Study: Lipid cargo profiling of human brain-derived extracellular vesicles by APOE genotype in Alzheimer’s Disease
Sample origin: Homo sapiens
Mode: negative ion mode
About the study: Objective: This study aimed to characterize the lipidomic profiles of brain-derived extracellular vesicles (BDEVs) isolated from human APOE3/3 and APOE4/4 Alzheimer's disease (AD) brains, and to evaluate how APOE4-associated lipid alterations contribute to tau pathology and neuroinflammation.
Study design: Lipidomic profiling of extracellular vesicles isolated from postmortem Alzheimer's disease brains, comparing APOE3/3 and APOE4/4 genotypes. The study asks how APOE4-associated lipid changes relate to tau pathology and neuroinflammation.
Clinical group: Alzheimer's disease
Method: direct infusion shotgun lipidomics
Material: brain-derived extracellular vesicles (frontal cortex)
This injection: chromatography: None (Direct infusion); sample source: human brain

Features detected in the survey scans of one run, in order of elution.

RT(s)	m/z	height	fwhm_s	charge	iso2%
194	700.486	7.8e4	3	-	-
194	595.389	6.1e4	2	-	-
194	564.586	4.3e4	5	-	-
194	609.951	3.7e4	3	-	-
194	740.013	3.4e4	3	-	-
194	606.379	3.3e4	3	-	-
194	698.472	3.0e4	5	-	-
195	794.952	3.1e4	5	-	-
195	742.942	2.8e4	4	-	-
195	594.883	2.4e4	2	-	-
196	722.515	4.4e4	10	-	-
196	754.518	4.0e4	14	-	-
196	811.570	3.7e4	9	-	-
196	768.959	3.5e4	8	-	-
197	684.608	7.1e4	4	1	-
197	898.510	7.0e4	4	-	-
197	752.561	6.2e4	7	-	-
197	862.610	6.0e4	7	-	-
197	575.482	5.0e4	12	-	-
197	847.628	4.9e4	9	-	-
197	631.509	4.8e4	23	-	-
197	911.568	4.5e4	7	-	-
197	752.501	4.5e4	7	-	-
197	755.543	4.4e4	4	-	-
197	931.639	4.3e4	9	-	-
197	660.543	4.3e4	4	-	-
197	658.240	4.3e4	7	-	-
197	627.561	4.1e4	4	-	-
197	878.668	4.1e4	16	-	-
197	859.535	4.1e4	13	-	-
197	860.657	4.0e4	8	-	-
197	627.533	3.9e4	16	-	-
197	881.521	3.8e4	14	-	-
197	939.838	3.7e4	7	-	-
197	784.514	3.5e4	5	-	-
197	644.559	3.5e4	8	-	-
197	595.890	3.5e4	3	-	-
197	698.605	3.4e4	4	-	-
197	741.473	3.0e4	4	-	-
197	974.791	5.6e4	6	-	-
197	876.590	5.1e4	6	-	-
197	807.538	4.8e4	7	-	-
197	794.568	4.6e4	4	-	-
197	846.505	4.5e4	16	-	-
197	866.660	3.7e4	9	-	-
197	837.625	3.6e4	7	-	-
197	784.514	3.5e4	9	-	-
197	824.476	3.3e4	4	-	-
197	872.641	3.2e4	9	-	-
197	815.528	2.9e4	4	-	-
198	793.559	3.8e4	14	-	-
198	603.477	3.4e4	31	-	-
198	698.974	2.9e4	5	-	-
198	686.271	3.9e4	34	-	-
198	728.526	3.6e4	9	-	-
199	701.495	5.5e4	12	-	-
199	715.509	4.8e4	6	-	-
199	604.517	4.5e4	10	-	-
199	727.530	4.4e4	9	-	-
199	855.506	4.1e4	8	-	-
199	703.508	4.0e4	4	-	-
199	813.513	3.9e4	7	-	-
199	564.586	3.9e4	5	-	-
199	851.564	3.8e4	15	-	-
199	872.531	3.7e4	5	-	-
199	868.564	3.5e4	4	-	-
199	830.630	3.4e4	8	-	-
199	714.302	3.1e4	7	-	-
199	828.541	2.8e4	6	-	-
201	830.519	3.7e4	15	-	-
201	835.570	6.9e4	2	-	-
201	823.533	6.1e4	9	-	-
201	872.566	5.2e4	4	-	-
201	580.364	5.1e4	10	-	-
201	830.555	4.8e4	11	-	-
201	826.560	4.7e4	3	-	-
201	832.609	4.5e4	19	-	-
201	782.569	4.5e4	7	-	-
201	870.624	4.4e4	8	-	-
201	986.937	4.3e4	6	-	-
201	896.494	4.2e4	7	-	-
201	765.553	4.2e4	14	-	-
201	627.561	3.9e4	6	-	-
201	920.945	3.6e4	6	-	-
201	891.672	3.3e4	13	-	-
201	558.315	3.2e4	4	-	-
201	608.321	3.0e4	4	-	-
201	570.466	2.9e4	8	-	-
202	954.844	3.0e4	3	-	-
204	752.501	3.0e4	5	-	-
204	886.656	4.0e4	3	-	-
205	661.548	5.1e4	3	-	-
205	911.567	4.8e4	6	-	-
205	914.506	4.1e4	4	-	-
205	703.507	3.9e4	4	-	-
205	768.958	3.4e4	10	-	-
205	583.288	3.3e4	6	-	-
205	601.324	3.3e4	7	-	-
206	676.385	3.4e4	5	-	-
207	558.407	2.3e4	7	-	-
207	803.528	8.0e4	3	-	-
207	722.515	3.5e4	4	-	-
208	682.509	2.9e4	8	-	-
208	728.526	2.5e4	4	-	-
208	711.982	5.4e4	5	-	-
208	931.639	5.1e4	5	-	-
208	818.549	4.9e4	3	-	-
208	841.537	4.4e4	15	-	-
208	686.271	4.4e4	10	-	-
208	872.568	4.3e4	6	-	-
208	622.373	4.1e4	5	-	-
208	794.951	4.0e4	8	-	-
208	870.625	4.0e4	12	-	-
208	827.565	3.8e4	8	-	-
208	742.942	3.7e4	7	-	-
208	698.472	3.6e4	6	-	-
208	796.600	3.4e4	4	-	-
208	772.536	3.4e4	4	-	-
208	830.629	3.3e4	4	-	-
208	902.936	3.1e4	6	-	-
208	837.625	3.1e4	5	-	-
209	794.568	2.9e4	3	-	-
209	910.467	2.5e4	4	-	-
210	891.608	4.9e4	4	-	-
210	828.540	4.1e4	6	-	-
210	652.384	3.7e4	4	-	-
211	694.958	2.5e4	7	-	-
214	872.531	3.9e4	7	-	-
214	880.612	3.7e4	14	-	-
214	741.473	3.2e4	7	-	-
214	896.493	3.0e4	8	-	-
214	826.560	5.2e4	18	-	-
214	722.515	4.4e4	8	-	-
214	878.667	4.3e4	3	-	-
214	772.535	4.0e4	3	-	-
214	627.533	4.0e4	8	-	-
214	984.828	3.1e4	13	-	-
214	886.511	2.8e4	3	-	-
215	794.952	3.2e4	5	-	-
216	819.537	7.3e4	6	-	-
216	859.535	6.6e4	6	-	-
216	648.354	6.5e4	4	-	-
216	922.659	6.4e4	10	-	-
216	604.517	6.1e4	6	-	-
216	943.805	5.5e4	27	-	-
216	807.504	5.5e4	19	-	-
216	620.358	5.4e4	16	-	-
216	709.443	5.4e4	3	-	-
216	595.890	5.1e4	9	-	-
216	866.660	5.1e4	5	-	-
216	674.368	5.0e4	6	-	-
216	606.379	5.0e4	3	-	-
216	698.472	4.9e4	7	-	-
216	677.493	4.8e4	20	-	-
216	701.997	4.8e4	12	-	-
216	736.488	4.5e4	9	-	-
216	565.440	4.4e4	5	-	-
216	769.572	4.3e4	13	-	-
216	854.556	4.3e4	4	-	-
216	622.374	4.2e4	14	-	-
216	599.529	4.1e4	12	-	-
216	811.569	4.1e4	13	-	-
216	799.568	4.0e4	10	-	-
216	783.537	3.9e4	4	-	-
219	765.528	6.6e4	3	-	-
219	838.597	4.5e4	5	-	-
219	772.515	4.0e4	4	-	-
219	910.941	3.5e4	16	-	-
220	883.518	1.9e4	5	-	-
220	751.530	5.4e4	22	-	-
220	659.521	5.2e4	8	-	-
220	911.568	5.0e4	3	-	-
220	841.538	4.9e4	4	-	-
220	896.494	4.7e4	7	-	-
220	877.656	3.8e4	5	-	-
220	678.436	2.7e4	3	-	-
221	914.506	6.6e4	11	-	-
221	668.380	6.4e4	10	-	-
221	891.609	6.4e4	4	-	-
221	916.522	6.4e4	9	-	-
221	558.315	6.3e4	7	-	-
221	868.609	6.2e4	18	-	-
221	582.380	6.1e4	18	-	-
221	843.633	6.0e4	20	-	-
221	872.568	5.8e4	15	-	-
221	703.522	5.7e4	22	-	-
221	727.475	5.6e4	16	-	-
221	580.364	5.4e4	14	-	-
221	641.351	5.4e4	18	-	-
221	581.874	5.1e4	6	-	-
221	865.577	5.1e4	16	-	-
221	851.564	4.7e4	8	-	-
221	559.954	4.6e4	4	-	-
221	723.982	4.6e4	6	-	-
221	557.322	4.3e4	6	-	-
221	710.953	4.2e4	28	-	-
221	581.330	4.2e4	4	-	-
221	832.609	4.1e4	7	-	-
221	592.950	4.0e4	5	-	-
221	608.321	3.9e4	3	-	-
223	763.527	4.5e4	19	-	-
224	630.208	3.3e4	4	-	-
225	781.574	6.1e4	11	1	-
225	581.373	5.0e4	9	-	-
225	654.364	4.6e4	7	-	-
225	754.517	4.3e4	28	-	-
225	752.502	4.0e4	12	-	-
225	698.605	3.2e4	4	-	-
225	727.475	5.3e4	3	-	-
225	880.611	4.9e4	5	-	-
225	859.630	4.8e4	15	-	-
225	889.584	4.7e4	16	-	-
225	740.539	3.5e4	4	-	-
226	900.527	7.6e4	3	-	-
226	866.520	7.3e4	4	-	-
226	620.358	6.5e4	3	-	-
226	755.544	6.0e4	16	-	-
226	881.520	5.9e4	5	-	-
226	727.529	5.9e4	8	-	-
226	886.655	5.9e4	6	-	-
226	694.476	5.7e4	16	-	-
226	872.641	5.4e4	8	-	-
226	724.530	5.4e4	12	-	-
226	878.668	5.3e4	8	-	-
226	949.531	5.0e4	7	-	-
226	769.572	4.9e4	12	-	-
226	939.838	4.9e4	15	-	-
226	830.520	4.8e4	9	-	-
226	807.538	4.8e4	5	-	-
226	911.567	4.7e4	4	-	-
226	870.625	4.6e4	13	-	-
226	902.936	4.6e4	19	-	-
226	807.503	4.4e4	4	-	-
226	709.442	4.4e4	7	-	-
226	890.535	4.4e4	5	-	-
226	920.945	4.3e4	16	-	-
226	714.302	4.0e4	3	-	-
226	902.546	3.9e4	5	-	-
226	827.522	4.6e4	5	-	-
226	657.580	3.7e4	7	-	-
226	653.493	3.0e4	4	-	-
227	627.533	4.3e4	6	-	-
227	644.560	3.4e4	6	-	-
229	828.540	5.5e4	8	-	-
229	581.874	4.9e4	5	-	-
229	851.528	4.9e4	4	-	-
229	878.669	4.9e4	6	-	-
229	793.560	4.3e4	3	-	-
229	830.556	4.1e4	4	-	-
229	805.543	4.1e4	4	-	-
229	581.330	3.8e4	4	-	-
229	809.533	3.7e4	6	-	-
229	890.671	3.6e4	4	-	-
229	763.512	3.2e4	4	-	-
229	583.288	3.4e4	9	-	-
230	810.495	3.7e4	8	-	-
231	698.472	3.2e4	8	-	-
231	664.348	3.2e4	2	-	-
233	859.629	4.9e4	6	-	-
233	599.529	4.9e4	10	-	-
233	854.556	4.8e4	6	-	-
233	914.586	4.7e4	13	-	-
233	676.950	4.7e4	10	-	-
233	772.514	4.6e4	6	-	-
233	919.839	4.5e4	9	-	-
233	886.656	4.5e4	4	-	-
233	576.955	4.3e4	5	-	-
233	811.569	4.2e4	9	-	-
233	644.559	4.0e4	4	-	-
233	736.990	4.0e4	5	-	-
233	920.946	3.9e4	8	-	-
233	714.303	3.9e4	6	-	-
233	830.520	3.9e4	7	-	-
233	841.538	3.7e4	5	-	-
233	741.473	3.6e4	7	-	-
233	581.373	5.7e4	6	-	-
234	902.841	2.8e4	6	-	-
235	659.948	3.5e4	4	-	-
235	871.951	2.5e4	4	-	-
237	664.348	2.6e4	3	-	-
